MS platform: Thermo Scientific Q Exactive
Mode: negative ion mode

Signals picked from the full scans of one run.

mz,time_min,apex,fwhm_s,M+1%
426.961,15.63,7.3e4,7,-
344.958,15.63,6.1e4,7,-
483.965,15.63,5.7e4,7,-
197.993,15.63,5.2e4,5,-
221.154,15.63,4.9e4,5,-
234.150,15.63,4.5e4,5,-
196.994,15.64,3.5e5,6,-
329.987,15.64,2.1e5,10,25
299.006,15.64,1.5e5,27,-
141.236,15.64,1.0e5,3,-
156.998,15.64,9.3e4,7,-
149.944,15.64,8.2e4,8,-
320.047,15.64,6.9e4,4,-
313.171,15.64,6.8e4,13,-
474.940,15.64,5.8e4,3,-
134.025,15.64,3.9e4,3,-
115.040,15.65,3.2e5,11,-
260.998,15.65,2.1e5,24,-
141.001,15.65,1.9e5,5,-
283.023,15.65,5.6e4,3,-
556.943,15.65,5.0e4,5,-
224.165,15.66,3.9e5,8,16
101.981,15.66,2.9e5,2,-
116.934,15.66,2.5e5,5,-
140.999,15.66,2.4e5,5,-
352.945,15.66,2.0e5,18,-
434.948,15.66,1.9e5,11,-
232.979,15.66,1.1e5,7,-
123.048,15.66,7.8e4,23,-
293.999,15.66,7.5e4,7,-
369.980,15.66,6.5e4,4,-
103.956,15.66,5.3e4,5,-
352.006,15.66,4.6e4,2,-
129.976,15.66,4.4e4,4,-
330.963,15.66,3.9e4,5,-
141.079,15.66,3.7e4,6,-
255.233,15.67,2.2e5,50,-
154.947,15.67,2.1e5,10,-
278.000,15.67,2.0e5,4,-
235.953,15.67,2.0e5,7,-
118.051,15.67,1.5e5,79,-
148.970,15.67,1.3e5,6,-
313.931,15.67,1.3e5,3,-
355.978,15.67,9.4e4,3,-
82.003,15.67,9.4e4,5,-
74.023,15.67,8.8e4,8,-
147.962,15.67,7.6e4,6,-
381.009,15.67,7.3e4,10,-
119.947,15.67,6.0e4,3,-
622.916,15.67,5.9e4,3,-
232.924,15.67,5.4e4,3,-
248.072,15.67,5.4e4,3,-
209.999,15.67,3.9e4,6,-
173.957,15.68,5.2e4,7,-
137.024,15.68,5.0e4,34,-
167.071,15.69,4.9e4,3,-
239.039,15.69,4.1e4,9,-
347.990,15.69,4.0e4,5,-
113.024,15.69,4.0e4,7,-
117.928,15.69,1.8e5,4,-
135.971,15.69,8.0e4,9,-
140.985,15.69,7.1e4,3,-
130.060,15.69,5.4e4,3,-
140.838,15.69,5.1e4,8,-
258.986,15.70,1.4e5,15,-
262.955,15.70,5.8e4,16,-
156.997,15.70,5.2e4,7,-
244.963,15.70,3.9e4,6,-
97.026,15.70,3.9e4,9,-
270.942,15.71,1.8e5,49,-
160.935,15.71,1.5e5,5,-
114.934,15.71,1.5e5,8,-
183.069,15.71,4.5e4,23,-
109.040,15.71,4.1e4,5,-
331.958,15.71,3.7e4,4,-
236.953,15.72,2.8e5,5,-
117.928,15.72,2.8e5,8,5
99.926,15.72,1.8e5,5,-
115.921,15.72,1.3e5,13,-
159.939,15.72,1.2e5,5,-
96.976,15.72,1.2e5,69,-
132.923,15.72,1.2e5,6,-
195.905,15.72,8.2e4,4,-
118.927,15.72,6.7e4,10,-
101.010,15.72,6.7e4,13,-
136.052,15.72,4.4e4,4,-
171.957,15.72,4.4e4,2,-
540.912,15.72,4.4e4,9,-
256.236,15.72,4.0e4,3,-
104.035,15.73,1.2e5,3,-
98.975,15.73,8.9e4,6,-
283.264,15.73,8.8e4,42,-
99.038,15.73,6.8e4,5,-
156.944,15.73,5.0e4,6,-
237.953,15.73,4.5e4,3,-
162.960,15.74,1.1e5,41,-
227.201,15.74,5.4e4,36,-
392.938,15.74,5.3e4,27,-
389.291,15.74,3.8e4,13,-
85.999,15.75,2.3e5,8,-
77.015,15.75,4.6e4,11,-
174.934,15.75,4.1e4,24,-
196.983,15.75,3.6e4,3,-
134.973,15.76,4.5e4,17,-
186.103,15.77,1.0e5,41,8
188.939,15.77,7.8e4,42,-
136.052,15.78,4.8e4,6,-
256.995,15.78,4.2e4,67,-
125.899,15.80,1.9e5,60,-
125.900,15.82,2.8e5,60,-
100.985,15.82,1.6e5,34,-
103.022,15.82,3.7e4,66,-
126.859,15.83,4.5e4,16,-
144.975,15.84,8.9e4,38,-
458.909,15.84,4.7e4,25,-
310.935,15.85,9.7e4,45,-
145.050,15.87,4.2e4,19,-
180.066,15.87,3.8e4,58,-
104.035,15.88,1.1e5,59,-
116.934,15.89,4.0e5,123,-
77.015,15.91,5.1e4,5,-
98.975,15.91,4.1e4,4,-
222.915,15.91,3.7e4,3,-
188.905,15.93,7.0e4,36,-
334.896,15.93,4.8e4,34,-
223.127,15.93,4.4e4,10,-
113.024,15.93,4.0e4,7,-
127.897,15.96,8.9e4,64,-
146.909,15.97,5.3e4,13,-
141.036,15.98,7.3e4,16,-
141.000,15.98,4.6e4,10,-
99.038,15.99,4.4e4,10,-
140.999,16.00,5.6e4,16,-
400.868,16.01,5.5e4,17,-
101.981,16.02,1.5e5,36,-
228.931,16.02,9.0e4,41,-
376.906,16.02,5.4e4,36,-
77.015,16.05,5.7e4,7,-
147.023,16.05,5.4e4,5,-
145.970,16.06,8.3e4,65,-
294.903,16.10,6.4e4,37,-
211.882,16.10,6.4e4,27,-
121.014,16.10,4.0e4,4,-
147.022,16.11,5.6e4,4,-
155.065,16.14,3.8e4,13,-
162.893,16.17,4.9e4,43,-
130.060,16.17,4.3e4,21,-
183.069,16.18,3.7e4,69,-
121.014,16.20,3.6e4,8,-
215.837,16.21,1.4e5,74,-
147.022,16.21,6.3e4,4,-
281.108,16.22,4.9e4,12,-
136.892,16.26,1.6e5,30,-
272.883,16.26,8.0e4,16,-
146.909,16.26,5.2e4,18,-
98.972,16.28,1.5e5,24,-
135.895,16.28,6.3e4,20,-
147.023,16.28,5.5e4,7,-
192.911,16.28,3.7e4,16,-
195.906,16.29,1.0e5,16,16
217.836,16.29,5.9e4,64,-
96.960,16.30,7.3e4,60,-
237.953,16.30,3.6e4,9,-
140.964,16.31,4.0e5,3,4
140.963,16.35,3.8e5,8,-
241.012,16.35,4.8e4,59,-
155.065,16.36,5.2e4,10,-
239.040,16.43,1.4e5,26,-
155.065,16.43,6.1e4,10,-
116.972,16.44,4.1e4,40,-
140.964,16.56,2.2e5,8,-
141.070,16.59,2.2e5,3,-
147.023,16.60,4.4e4,5,-
365.051,16.63,7.3e4,94,-
155.065,16.64,5.4e4,8,-
147.022,16.65,5.2e4,8,-
146.908,16.65,4.6e4,5,-
141.071,16.67,1.7e5,7,-
270.003,16.73,3.0e5,114,-
141.070,16.73,2.1e5,15,-
271.998,16.73,1.2e5,117,-
156.998,16.73,9.0e4,66,-
155.065,16.73,6.1e4,6,-
147.023,16.73,5.6e4,7,-
156.998,16.78,8.6e4,3,-
140.963,16.80,1.8e5,5,4
140.963,16.88,1.7e5,9,-
146.909,16.88,5.9e4,27,-
147.023,16.91,5.8e4,12,-
141.070,16.92,1.5e5,10,5
146.910,16.92,4.8e4,4,-
155.065,16.95,6.1e4,23,-
76.970,16.97,1.4e5,71,-
155.062,17.02,3.8e4,11,-
260.976,17.05,4.1e4,48,-
211.882,17.08,4.9e4,46,-
141.070,17.09,1.4e5,9,-
147.022,17.10,5.9e4,13,-
155.063,17.10,4.1e4,6,-
282.958,17.13,4.5e4,53,-
140.964,17.15,1.2e5,4,-
140.963,17.17,1.1e5,4,-
154.940,17.18,4.3e4,27,-
140.963,17.19,1.3e5,14,-
147.023,17.21,5.3e4,4,-
154.940,17.25,4.1e4,10,-
147.022,17.25,4.0e4,3,-
272.883,17.27,6.2e4,57,-
146.909,17.31,4.5e4,7,-
141.070,17.33,1.2e5,11,-
147.023,17.33,5.3e4,12,-
146.908,17.38,5.0e4,21,-
147.022,17.39,4.5e4,8,-
104.035,17.42,3.6e4,10,-
140.964,17.44,9.8e4,3,-
140.963,17.49,1.1e5,10,-
154.940,17.49,4.6e4,15,-
131.035,17.50,6.5e4,9,-
141.071,17.51,1.0e5,8,-
173.177,17.51,6.1e4,3,-
178.059,17.51,4.1e4,36,-
156.998,17.53,1.3e5,53,-
141.070,17.54,1.1e5,8,-
155.063,17.54,4.3e4,8,-
258.082,17.56,9.5e4,34,-
155.065,17.56,7.3e4,27,-
196.994,17.58,2.0e5,86,-
132.086,17.58,1.1e5,39,-
195.086,17.58,7.7e4,37,-
255.107,17.59,2.4e5,35,-
104.035,17.60,4.2e4,7,-
341.192,17.61,6.3e4,29,-
93.046,17.61,3.6e4,37,-
145.153,17.63,1.8e5,6,-
156.078,17.63,1.6e5,34,-
141.070,17.63,9.6e4,5,-
173.176,17.63,8.0e4,9,-
185.090,17.64,4.8e4,32,-
147.022,17.64,4.2e4,8,-
230.075,17.65,1.3e5,32,8
173.031,17.65,8.1e4,15,-
248.072,17.65,4.3e4,64,-
347.216,17.65,3.7e4,25,-
241.086,17.66,8.8e4,30,-
155.065,17.66,8.4e4,13,-
131.035,17.66,7.0e4,4,-
236.100,17.66,5.5e4,37,-
145.042,17.67,1.6e5,8,-
174.101,17.67,9.5e4,36,-
147.102,17.67,5.6e4,32,-
369.198,17.67,4.5e4,26,-
104.035,17.67,4.3e4,6,-
227.101,17.72,2.8e5,35,-
217.057,17.72,1.1e5,35,-
140.964,17.73,9.6e4,11,-
173.032,17.73,8.2e4,9,-
131.035,17.73,6.2e4,2,-
154.940,17.73,4.4e4,9,-
398.123,17.73,4.1e4,40,-
146.909,17.73,4.0e4,29,-
76.970,17.78,1.6e5,93,-
146.095,17.78,1.0e5,34,8
173.032,17.79,5.6e4,6,-
293.063,17.80,6.1e4,62,-
271.081,17.80,5.9e4,67,-
145.154,17.81,1.7e5,20,7
141.070,17.81,9.3e4,11,-
104.035,17.81,4.0e4,3,-
147.022,17.81,4.0e4,18,-
320.047,17.82,1.6e5,69,-
173.177,17.82,8.0e4,18,-
319.063,17.82,6.4e4,32,-
156.998,17.83,1.2e5,38,-
265.057,17.83,8.4e4,67,-
104.035,17.85,3.7e4,15,-
123.988,17.86,3.6e4,50,-
155.065,17.88,6.2e4,5,-
279.000,17.98,5.4e4,110,-
140.963,18.01,9.1e4,17,-
96.939,18.01,4.7e4,14,-
97.000,18.05,4.1e4,5,-
145.043,18.08,8.1e4,9,-
173.177,18.09,3.8e4,14,-
145.042,18.11,1.0e5,8,-
140.963,18.11,6.9e4,3,-
145.154,18.12,8.5e4,12,-
141.071,18.14,7.0e4,6,-
141.070,18.18,7.8e4,12,-
355.978,18.24,7.4e4,99,-
96.939,18.24,5.6e4,6,-
140.963,18.26,6.5e4,5,-
155.065,18.26,3.7e4,6,-
145.042,18.27,6.0e4,6,-
140.963,18.32,7.0e4,14,-
96.939,18.32,6.7e4,15,-
154.940,18.32,4.2e4,14,-
97.000,18.37,6.2e4,4,-
145.042,18.41,5.3e4,7,-
97.000,18.43,7.0e4,14,-
145.153,18.43,5.2e4,10,-
279.997,18.43,3.8e4,109,-
140.964,18.50,6.3e4,10,-
145.042,18.50,4.7e4,8,-
145.043,18.60,3.9e4,4,-
145.154,18.61,4.0e4,9,-
141.070,18.62,5.7e4,9,-
214.131,18.63,4.1e4,11,-
96.939,18.68,8.3e4,6,-
154.940,18.68,4.0e4,7,-
97.000,18.73,8.7e4,5,-
155.063,18.73,3.9e4,7,-
96.960,18.84,4.6e4,9,-
96.939,18.96,9.8e4,16,-
